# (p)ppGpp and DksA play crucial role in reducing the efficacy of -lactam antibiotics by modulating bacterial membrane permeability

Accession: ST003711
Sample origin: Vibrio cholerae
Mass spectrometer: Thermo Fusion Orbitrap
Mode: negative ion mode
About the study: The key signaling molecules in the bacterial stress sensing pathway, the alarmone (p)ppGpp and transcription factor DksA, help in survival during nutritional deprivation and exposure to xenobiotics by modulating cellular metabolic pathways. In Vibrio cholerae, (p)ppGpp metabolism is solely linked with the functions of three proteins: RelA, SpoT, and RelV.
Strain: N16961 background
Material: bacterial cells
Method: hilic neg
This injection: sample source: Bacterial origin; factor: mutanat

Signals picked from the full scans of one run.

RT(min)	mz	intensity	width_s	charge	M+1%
8.38	474.9408	8.8e3	55	-	-
8.38	318.8644	8.3e3	44	-	-
8.38	312.8487	6.1e3	108	-	-
8.41	176.8433	1.8e4	147	-	-
8.41	178.8429	1.5e4	287	-	-
8.41	272.9135	5.9e3	161	-	-
8.41	394.9298	4.7e3	18	-	-
8.41	108.0212	4.7e3	23	-	-
8.41	183.1026	4.5e3	18	-	-
8.44	88.0402	1.5e4	592	-	-
8.44	435.2697	1.1e4	81	-	-
8.47	117.0192	2.7e4	200	-	-
8.47	375.2485	8.6e3	145	-	-
8.47	246.8716	7.4e3	165	-	-
8.47	147.0297	6.1e3	181	-	-
8.47	135.0308	5.9e3	21	-	-
8.50	128.0352	1.6e4	389	-	-
8.50	230.0759	1.3e4	14	-	-
8.50	221.0280	1.2e4	9	-	-
8.50	245.0546	9.1e3	16	-	-
8.50	290.8614	5.7e3	128	-	-
8.50	163.0400	5.6e3	57	-	-
8.50	125.9000	5.4e3	48	-	-
8.50	215.0328	5.3e3	69	-	-
8.50	157.0515	4.4e3	30	-	-
8.53	203.0569	3.9e4	12	-	-
8.53	205.0539	1.4e4	14	-	-
8.53	246.0499	1.2e4	16	-	-
8.53	185.0908	1.0e4	14	-	-
8.53	146.0951	9.8e3	12	-	-
8.53	313.1860	9.6e3	9	-	-
8.53	329.1598	9.2e3	9	-	-
8.53	229.0597	8.1e3	18	-	-
8.53	213.0857	5.5e3	12	-	-
8.56	133.0141	4.5e4	66	-	-
8.56	219.0308	3.8e4	14	-	-
8.56	165.0192	2.5e4	700	-	-
8.56	180.8399	9.3e3	19	-	-
8.56	146.0457	7.7e3	101	-	-
8.56	87.0449	6.9e3	179	-	-
8.56	194.9058	5.7e3	76	-	-
8.56	184.9856	4.4e3	9	-	-
8.56	229.0807	4.4e3	12	-	-
8.59	131.0824	4.3e4	16	-	-
8.59	115.0035	7.7e3	87	-	-
8.59	209.0811	6.2e3	9	-	-
8.59	94.0296	4.8e3	69	-	-
8.62	271.0816	2.1e4	12	-	-
8.62	247.0371	1.6e4	11	-	-
8.62	231.0631	1.1e4	12	-	-
8.62	156.0777	5.0e3	9	-	-
8.62	249.0343	5.0e3	12	-	-
8.65	255.1076	1.7e4	14	-	-
8.65	530.8500	5.0e3	16	-	-
8.65	336.8937	4.5e3	120	-	-
8.68	115.0399	3.3e4	11	-	-
8.68	118.9694	3.1e4	16	-	-
8.68	129.0192	5.9e3	147	-	-
8.71	98.9667	5.5e4	23	-	-
8.71	408.8284	9.9e3	278	-	-
8.71	473.2184	6.7e3	81	-	-
8.71	123.0279	5.2e3	30	-	-
8.74	101.0242	4.1e4	30	-	-
8.77	108.9018	4.4e4	55	-	-
8.77	344.8487	9.9e3	287	-	-
8.77	326.1879	7.3e3	60	-	-
8.77	167.0713	4.4e3	18	-	-
8.77	224.7904	4.4e3	83	-	-
8.77	502.7247	4.4e3	9	-	-
8.80	236.9714	5.6e3	124	-	-
8.80	113.0606	5.5e3	103	-	-
8.80	348.9254	4.5e3	19	-	-
8.83	376.9063	2.5e4	438	-	-
8.83	608.7726	5.6e3	19	-	-
8.83	572.7768	5.3e3	11	-	-
8.83	155.0461	4.7e3	122	-	-
8.85	368.8931	1.5e4	465	-	-
8.85	282.2522	6.9e3	48	-	-
8.85	232.8374	6.9e3	189	-	-
8.85	420.2507	6.6e3	152	-	-
8.85	514.8759	6.0e3	80	-	-
8.88	115.0399	3.4e4	16	-	-
8.88	354.8411	6.0e3	57	-	-
8.91	98.9667	5.4e4	21	-	-
8.91	101.0242	3.5e4	18	-	-
8.91	295.2030	5.0e3	23	-	-
8.91	535.0849	4.5e3	27	-	-
8.94	256.8821	1.2e4	159	-	-
8.94	254.8907	6.6e3	141	-	-
8.94	136.0514	5.2e3	28	-	-
8.94	86.0245	4.6e3	41	-	-
8.97	143.0712	3.2e4	66	-	-
8.97	194.9466	1.3e4	184	-	-
8.97	566.7877	5.3e3	19	-	-
8.97	227.9829	4.5e3	58	-	-
9.00	622.7496	5.4e3	25	-	-
9.00	270.2158	4.5e3	126	-	-
9.00	124.0515	4.4e3	42	-	-
9.00	122.0358	4.4e3	48	-	-
9.03	352.8619	2.4e4	450	-	-
9.03	624.7463	5.7e3	108	-	-
9.03	486.8156	5.4e3	58	-	-
9.03	588.7513	4.7e3	27	-	-
9.03	267.1968	4.6e3	19	-	-
9.06	426.7942	8.2e3	57	-	-
9.06	510.8602	5.2e3	67	-	-
9.12	310.8513	1.2e4	228	-	-
9.12	178.8404	1.0e4	251	-	-
9.12	312.1722	7.9e3	289	-	-
9.12	304.7730	5.0e3	50	-	-
9.15	490.8315	7.4e3	120	-	-
9.15	127.0399	4.9e3	60	-	-
9.18	328.8174	1.2e4	193	-	-
9.18	180.8400	1.0e4	110	-	-
9.24	510.7948	5.3e3	135	-	-
9.27	202.9604	4.8e3	34	-	-
9.27	566.7876	4.7e3	14	-	-
9.30	151.0399	5.7e3	44	-	-
9.33	115.0399	3.2e4	21	-	-
9.33	220.1469	5.7e3	73	-	-
9.33	392.7971	5.3e3	251	-	-
9.36	406.9495	4.8e3	74	-	-
9.36	232.9790	4.4e3	62	-	-
9.39	96.0089	6.3e3	71	-	-
9.39	346.9284	5.2e3	138	-	-
9.39	112.8969	4.6e3	48	-	-
9.44	115.0399	3.4e4	14	-	-
9.44	354.8594	1.3e4	330	-	-
9.44	588.7511	4.8e3	25	-	-
9.44	320.7469	4.6e3	97	-	-
9.47	134.0471	4.1e4	19	-	-
9.47	114.0559	7.0e3	189	-	-
9.47	141.0555	4.8e3	97	-	-
9.47	468.7926	4.5e3	12	-	-
9.47	312.9268	4.5e3	104	-	-
9.47	130.0409	4.4e3	21	-	-
9.47	142.9171	4.4e3	32	-	-
9.50	173.0818	4.5e3	53	-	-
9.53	330.8147	9.5e3	205	-	-
9.53	534.8394	5.9e3	14	-	-
9.53	380.8895	5.5e3	230	-	-
9.53	136.9414	4.4e3	46	-	-
9.56	149.0607	1.4e4	361	-	-
9.56	492.7717	4.5e3	9	-	-
9.59	548.8159	1.2e4	329	-	-
9.59	173.1182	4.8e3	161	-	-
9.62	157.9941	5.4e4	145	-	-
9.62	134.0470	4.1e4	14	-	-
9.62	158.9700	3.0e4	87	-	-
9.62	326.1879	6.6e3	113	-	-
9.65	428.8569	6.6e3	186	-	-
9.65	158.0821	5.4e3	184	-	-
9.65	122.0358	5.0e3	30	-	-
9.65	248.1739	4.7e3	37	-	-
9.68	98.9667	5.2e4	9	-	-
9.68	490.7741	6.2e3	228	-	-
9.71	230.8403	1.1e4	138	-	-
9.74	101.0242	3.9e4	67	-	-
9.74	115.0763	3.3e4	283	-	-
9.74	270.9161	1.2e4	290	-	-
9.74	490.9148	8.4e3	210	-	-
9.74	362.9380	5.7e3	94	-	-
9.74	187.0098	4.4e3	30	-	-
9.77	442.8258	7.4e3	200	-	-
9.77	306.8353	5.2e3	168	-	-
9.77	604.7828	4.9e3	85	-	-
9.77	540.7457	4.8e3	21	-	-
9.77	404.7471	4.4e3	28	-	-
9.80	143.0712	2.9e4	14	1	14
9.80	466.8703	1.0e4	127	-	-
9.83	155.0461	4.5e3	41	-	-
9.86	98.9667	5.4e4	23	-	-
9.86	134.0471	4.2e4	14	-	-
9.86	108.0209	5.0e3	39	-	-
9.86	420.7214	4.6e3	131	-	-
9.86	338.8934	4.4e3	12	-	-
9.89	108.9018	5.6e4	438	-	-
9.89	412.9573	5.8e3	28	-	-
9.89	312.9269	5.7e3	28	-	-
9.89	100.0038	5.2e3	35	-	-
9.92	432.8728	8.6e3	337	-	-
9.92	125.8999	6.0e3	197	-	-
9.92	112.0402	5.3e3	159	-	-
9.92	550.7956	4.7e3	35	-	-
9.92	572.7772	4.5e3	46	-	-
9.95	450.8386	1.4e4	267	-	-
9.98	236.8613	9.5e3	164	-	-
9.98	122.0358	6.7e3	14	-	-
10.01	135.9208	8.7e3	170	-	-
10.01	550.8138	8.0e3	83	-	-
10.01	102.9566	5.8e3	112	-	-
10.01	338.7754	5.3e3	106	-	-
10.01	143.9154	5.2e3	58	-	-
10.01	306.7702	4.9e3	149	-	-
10.01	348.7863	4.5e3	87	-	-
10.04	115.0399	3.4e4	41	-	-
10.04	384.7839	5.2e3	106	-	-
10.04	136.9225	5.1e3	235	-	-
10.04	320.8043	5.1e3	62	-	-
10.04	133.9496	4.4e3	25	-	-
10.06	508.7982	5.4e3	37	-	-
10.06	460.7973	5.3e3	58	-	-
10.06	322.8015	4.9e3	90	-	-
10.06	412.8829	4.4e3	55	-	-
10.06	135.8946	4.4e3	25	-	-
10.09	352.8677	4.7e3	197	-	-
10.09	295.2029	4.7e3	27	-	-
10.09	502.7243	4.6e3	88	-	-
10.09	163.0763	4.5e3	18	-	-
10.12	170.9021	8.3e3	158	-	-
10.12	648.7907	6.5e3	39	-	-
10.15	143.0712	3.1e4	46	-	-
10.15	228.8481	9.8e3	273	-	-
10.15	94.0296	4.6e3	46	-	-
10.18	162.9398	5.6e3	174	-	-
10.18	510.8601	4.4e3	18	-	-
10.21	311.1689	3.4e4	388	-	-
10.21	123.0279	6.5e3	51	-	-
10.21	388.9129	4.4e3	39	-	-
10.24	98.9667	5.6e4	27	-	-
10.24	129.0556	3.4e4	101	-	-
10.24	213.1497	7.2e3	28	-	-
10.24	164.0209	6.3e3	42	-	-
10.24	346.9283	5.5e3	211	-	-
10.24	486.8156	5.0e3	62	-	-
10.24	199.0976	4.5e3	16	-	-
10.24	158.1266	4.4e3	64	-	-
10.27	248.8115	8.7e3	135	-	-
10.30	135.0310	4.6e3	39	-	-
10.30	662.7673	4.5e3	44	-	-
10.33	392.9378	1.3e4	478	-	-
10.33	408.7710	6.8e3	34	-	-
10.33	670.8377	5.7e3	251	-	-
10.33	288.8824	4.9e3	12	-	-
10.36	404.8123	5.6e3	258	-	-
10.36	220.8873	4.4e3	71	-	-
10.39	215.0328	5.2e3	99	-	-
10.42	140.0352	4.7e3	18	-	-
10.45	130.9571	5.1e3	152	-	-
10.45	514.8185	4.9e3	159	-	-
10.48	410.8265	4.6e3	37	-	-
10.51	322.8014	4.5e3	23	-	-
10.54	115.0399	3.6e4	27	-	-
10.54	339.2001	6.8e3	209	-	-
10.54	482.7610	5.4e3	150	-	-
10.54	157.0511	4.7e3	51	-	-
10.54	396.8577	4.5e3	18	-	-
10.57	127.0011	4.7e4	7	-	-
10.57	272.8381	5.1e3	161	-	-
10.62	542.7431	5.4e3	113	-	-
10.62	87.0198	5.3e3	69	-	-
10.62	506.7481	4.8e3	37	-	-
10.62	406.9494	4.8e3	30	-	-
10.65	90.9356	6.9e3	152	-	-
10.65	236.9714	6.1e3	136	-	-
10.65	82.0296	5.3e3	37	-	-
10.65	304.8562	4.7e3	184	-	-
10.65	420.7786	4.4e3	46	-	-
10.68	325.1845	2.4e4	329	-	-
10.74	322.7441	5.5e3	232	-	-
10.74	384.7840	4.5e3	72	-	-
10.77	108.0209	4.7e3	76	-	-
10.80	98.9667	5.1e4	32	-	-
10.80	297.1532	1.6e4	379	-	-
10.80	155.0461	5.4e3	67	-	-
10.80	526.8343	4.5e3	30	-	-
10.83	572.8606	9.8e3	232	-	-
10.86	127.0011	4.3e4	18	-	-
10.86	163.0763	4.7e3	21	-	-
10.89	526.7690	7.7e3	88	-	-
10.89	161.9445	5.8e3	88	-	-
10.89	378.8646	5.3e3	97	-	-
10.89	214.9495	4.8e3	117	-	-
10.89	134.0358	4.8e3	97	-	-
10.92	460.7973	4.8e3	39	-	-
10.92	352.9971	4.7e3	109	-	-
10.92	606.7772	4.6e3	26	-	-
10.98	264.9136	5.6e3	19	-	-
10.98	140.0352	4.7e3	35	-	-
10.98	546.8239	4.4e3	9	-	-
11.00	115.0399	3.6e4	25	-	-
11.03	112.8969	4.6e3	207	-	-
11.03	662.7671	4.5e3	55	-	-
11.06	127.0011	4.4e4	33	-	-
11.06	143.0712	3.6e4	49	-	-
11.06	74.0245	1.1e4	646	-	-
11.06	416.8414	8.4e3	104	-	-
11.06	147.0297	5.2e3	30	-	-
11.06	306.8534	4.9e3	46	-	-
11.09	171.8742	7.3e3	81	-	-
11.09	378.9045	6.4e3	436	-	-
11.09	232.9791	4.4e3	92	-	-
11.15	158.9700	3.1e4	115	-	-
11.15	334.8384	9.6e3	235	-	-
11.15	646.7934	8.0e3	184	-	-
11.15	280.8876	6.7e3	108	-	-
11.15	240.7982	4.8e3	73	-	-
11.18	153.0304	7.5e3	161	-	-
11.21	272.8381	6.3e3	149	-	-
11.21	228.0082	5.5e3	80	-	-
11.21	320.7470	5.4e3	23	-	-
11.21	139.0511	4.6e3	308	-	-
11.24	144.1109	3.1e4	87	-	-
11.24	370.8908	7.7e3	59	-	-
11.27	98.9667	4.9e4	16	-	-
11.27	530.8500	5.7e3	329	-	-
11.30	474.8833	1.3e4	308	-	-
11.30	172.1059	4.4e3	170	-	-
11.33	173.0818	5.6e3	73	-	-
11.33	150.9479	4.5e3	21	-	-
11.36	108.0211	4.8e3	62	-	-
11.36	372.8311	4.6e3	48	-	-
11.42	123.0086	5.9e3	113	-	-
11.42	112.9991	5.7e3	274	-	-
11.45	180.8398	5.5e3	11	-	-
11.45	144.0664	4.7e3	108	-	-
11.48	604.7827	4.5e3	97	-	-
11.48	564.8472	4.4e3	44	-	-
11.54	129.0556	3.5e4	92	-	-
11.54	330.8798	7.2e3	223	-	-
11.54	458.7998	5.1e3	127	-	-
11.54	474.9408	4.8e3	25	-	-
11.54	123.0198	4.8e3	57	-	-
11.54	148.0515	4.7e3	29	-	-
11.57	161.9445	5.2e3	94	-	-
11.60	106.0409	1.6e4	271	-	-
11.63	98.9667	5.3e4	22	-	-
11.63	173.1182	6.7e3	52	-	-
11.63	238.8011	5.3e3	41	-	-
11.63	119.9468	4.7e3	133	-	-
11.63	133.9496	4.6e3	18	-	-
11.66	444.8232	6.9e3	128	-	-
11.66	136.9414	4.7e3	133	-	-
11.69	312.9269	5.3e3	97	-	-
11.69	125.8999	5.0e3	119	-	-
11.69	402.7557	4.8e3	41	-	-
11.69	138.0307	4.6e3	20	-	-
11.72	127.0011	4.5e4	16	-	-
11.72	143.0712	3.5e4	66	1	11
11.72	85.0293	5.1e3	280	-	-
11.75	134.0358	5.3e3	204	-	-
11.75	320.7469	4.4e3	46	-	-
11.78	98.9667	4.9e4	14	-	-
11.78	221.0667	5.5e3	212	-	-
11.81	624.7462	4.9e3	108	-	-
11.81	384.7839	4.6e3	12	-	-
11.83	127.0011	4.2e4	32	-	-
11.83	136.0515	5.9e3	117	-	-
11.83	146.0457	4.4e3	53	-	-
11.86	134.0471	4.2e4	237	-	-
11.86	180.8399	6.8e3	36	-	-
11.86	352.2132	5.7e3	74	-	-
11.86	396.9797	5.2e3	19	-	-
11.89	482.8443	9.1e3	94	-	-
11.89	107.0249	6.9e3	135	-	-
11.89	147.0297	5.0e3	52	-	-
11.89	522.7796	5.0e3	30	-	-
11.89	410.8264	4.5e3	59	-	-
11.89	215.0328	4.4e3	43	-	-
11.92	384.8672	1.6e4	626	-	-
11.95	348.7863	4.5e3	126	-	-
11.98	129.0556	3.5e4	37	-	-
12.01	167.0713	5.3e3	138	-	-
12.04	108.0215	5.0e3	50	-	-
12.07	98.9667	5.3e4	19	-	-
12.10	326.1108	5.4e3	80	-	-
12.10	556.8866	4.9e3	125	-	-
12.10	219.1755	4.4e3	19	-	-
12.13	460.7972	5.8e3	108	-	-
12.16	80.9166	6.2e3	175	-	-
12.16	420.7213	5.1e3	37	-	-
12.16	566.7695	5.0e3	122	-	-
12.16	354.8202	4.4e3	46	-	-
12.19	288.8875	1.1e4	101	-	-
12.19	241.1810	6.8e3	315	-	-
12.22	372.8127	6.0e3	334	-	-
12.22	225.1861	5.8e3	82	-	-
12.22	502.7247	4.7e3	19	-	-
12.28	152.0464	4.5e3	114	-	-
12.31	185.1183	1.6e4	745	-	-
12.31	588.7512	5.8e3	254	-	-
12.31	155.0461	4.7e3	57	-	-
12.34	120.0565	5.0e3	25	-	-
12.37	180.8399	7.3e3	39	-	-
12.37	492.7720	5.1e3	14	-	-
12.40	232.9791	4.9e3	51	-	-
12.40	400.7579	4.8e3	97	-	-
12.40	135.0310	4.7e3	28	-	-
12.45	110.8988	4.0e4	246	-	-
12.45	306.8353	4.4e3	55	-	-
12.48	115.0399	3.5e4	91	-	-
12.48	129.0555	3.2e4	9	-	-
12.51	380.8895	4.9e3	113	-	-
12.57	127.0011	3.9e4	21	-	-
12.57	122.0358	6.2e3	328	-	-
12.57	177.0920	5.6e3	124	-	-
12.57	164.0352	4.5e3	60	-	-
12.60	98.9667	5.3e4	21	-	-
12.60	94.0296	4.8e3	73	-	-
12.63	141.0920	6.5e3	322	-	-
